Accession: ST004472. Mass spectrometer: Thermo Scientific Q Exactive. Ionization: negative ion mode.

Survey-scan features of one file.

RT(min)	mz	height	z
16.42	97.000	5.6e5	-
16.44	141.072	2.0e5	-
16.44	131.082	1.7e5	-
16.45	141.069	2.8e5	-
16.45	159.965	2.0e5	-
16.45	105.038	3.1e5	-
16.46	129.019	2.5e5	-
16.47	112.012	1.9e5	-
16.48	191.101	3.3e5	-
16.49	314.905	4.0e5	-
16.49	87.009	3.4e5	-
16.49	97.000	5.7e5	-
16.49	85.029	2.1e5	-
16.49	190.938	1.5e5	-
16.49	80.963	1.2e5	-
16.50	292.923	3.0e5	-
16.50	72.993	1.2e5	-
16.50	101.024	3.0e5	-
16.51	96.939	5.7e5	-
16.52	412.882	2.1e5	-
16.53	96.938	2.5e5	-
16.53	434.864	1.6e5	-
16.54	87.009	3.5e5	-
16.54	129.019	2.5e5	-
16.55	105.038	3.0e5	-
16.55	92.975	2.2e5	-
16.55	85.029	2.0e5	-
16.56	87.009	3.3e5	-
16.56	85.999	2.7e5	-
16.57	96.939	5.0e5	-
16.57	122.033	1.4e5	-
16.58	85.029	2.2e5	-
16.58	191.104	4.2e5	1
16.59	87.009	3.1e5	-
16.59	76.970	1.9e5	-
16.61	198.983	3.6e5	-
16.61	105.038	3.1e5	-
16.62	96.938	4.9e5	-
16.62	190.934	4.1e5	-
16.62	140.962	3.2e5	-
16.62	191.101	3.1e5	-
16.62	78.936	1.7e5	-
16.63	87.009	3.2e5	-
16.64	147.030	2.1e5	-
16.64	92.975	2.2e5	-
16.65	98.024	3.0e5	1
16.65	129.019	2.5e5	-
16.66	97.000	4.9e5	-
16.66	141.070	3.3e5	-
16.67	85.999	2.8e5	-
16.67	251.041	1.2e5	-
16.68	96.938	4.7e5	-
16.68	190.933	3.9e5	1
16.69	140.962	3.1e5	-
16.69	78.936	1.6e5	-
16.69	115.003	2.4e5	-
16.70	97.000	4.1e5	-
16.70	190.936	3.9e5	1
16.71	191.105	3.9e5	-
16.71	85.999	3.0e5	-
16.71	115.040	4.7e5	1
16.71	87.009	3.3e5	-
16.71	141.070	3.0e5	-
16.71	134.894	2.5e5	-
16.71	78.981	1.5e5	-
16.72	156.998	1.6e5	-
16.73	132.086	2.7e5	1
16.74	85.999	3.3e5	-
16.75	96.938	4.2e5	-
16.75	129.055	2.1e5	-
16.75	213.085	2.1e5	1
16.75	78.936	1.5e5	-
16.76	190.934	4.0e5	1
16.76	140.963	3.0e5	-
16.76	85.029	2.1e5	-
16.77	97.001	2.5e5	-
16.77	191.106	2.3e5	-
16.77	92.975	2.1e5	-
16.78	85.999	3.0e5	-
16.78	87.009	3.1e5	-
16.79	122.033	1.4e5	-
16.79	97.000	4.1e5	-
16.79	191.103	3.9e5	-
16.79	141.071	2.9e5	-
16.80	115.003	2.3e5	-
16.80	190.937	3.2e5	-
16.80	140.964	2.8e5	-
16.80	78.937	1.3e5	-
16.81	96.938	3.2e5	-
16.81	141.069	2.6e5	-
16.83	85.999	3.1e5	-
16.83	105.038	2.9e5	-
16.84	154.947	1.5e5	-
16.85	96.939	3.9e5	-
16.85	85.029	1.8e5	-
16.85	134.047	3.0e5	-
16.86	85.999	3.1e5	-
16.88	105.038	2.9e5	-
16.88	134.894	2.6e5	-
16.88	154.947	1.7e5	-
